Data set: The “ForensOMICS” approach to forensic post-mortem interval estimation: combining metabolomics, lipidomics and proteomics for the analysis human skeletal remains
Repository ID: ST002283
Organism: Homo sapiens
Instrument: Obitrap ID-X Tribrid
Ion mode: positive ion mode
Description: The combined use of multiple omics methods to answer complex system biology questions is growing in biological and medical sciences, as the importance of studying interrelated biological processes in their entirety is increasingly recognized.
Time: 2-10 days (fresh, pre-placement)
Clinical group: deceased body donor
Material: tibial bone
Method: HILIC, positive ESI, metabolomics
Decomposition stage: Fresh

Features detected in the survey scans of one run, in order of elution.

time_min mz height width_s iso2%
9.99 378.1744 1.5e5 3 -
9.99 129.0653 1.5e5 2 -
9.99 382.2081 1.3e5 7 -
9.99 404.1897 1.0e5 6 -
9.99 340.1584 8.3e4 3 -
9.99 398.2027 8.1e4 7 -
9.99 564.2735 7.8e4 3 -
9.99 429.2922 7.5e4 3 -
9.99 324.9457 7.5e4 7 -
9.99 231.1444 7.4e4 3 -
9.99 591.2853 7.1e4 3 -
9.99 315.1765 7.1e4 3 -
9.99 463.2266 6.7e4 5 -
9.99 211.1046 6.6e4 3 -
9.99 295.1367 6.0e4 9 -
9.99 322.1476 5.9e4 3 -
9.99 226.1655 5.3e4 5 -
10.00 281.1211 9.4e4 5 -
10.00 367.9885 7.6e4 5 -
10.00 389.9705 6.3e4 4 -
10.00 644.3106 6.1e4 5 -
10.00 547.2590 5.7e4 4 -
10.01 372.1872 1.4e5 5 -
10.01 352.1584 7.5e4 5 -
10.01 351.9043 6.2e4 3 -
10.02 494.8105 8.7e4 3 -
10.02 441.8734 5.4e4 6 -
10.02 373.8865 5.1e4 7 -
10.03 125.9858 2.3e5 17 -
10.04 118.0858 3.6e5 36 -
10.04 681.4920 2.6e5 25 -
10.04 476.3054 2.3e5 45 -
10.04 432.2793 2.2e5 182 -
10.04 593.4403 2.2e5 46 -
10.04 388.2536 2.1e5 159 -
10.04 520.3312 1.9e5 43 -
10.04 571.4271 1.8e5 42 -
10.04 392.1901 1.8e5 6 -
10.04 748.0334 1.6e5 6 -
10.04 531.2523 1.6e5 3 -
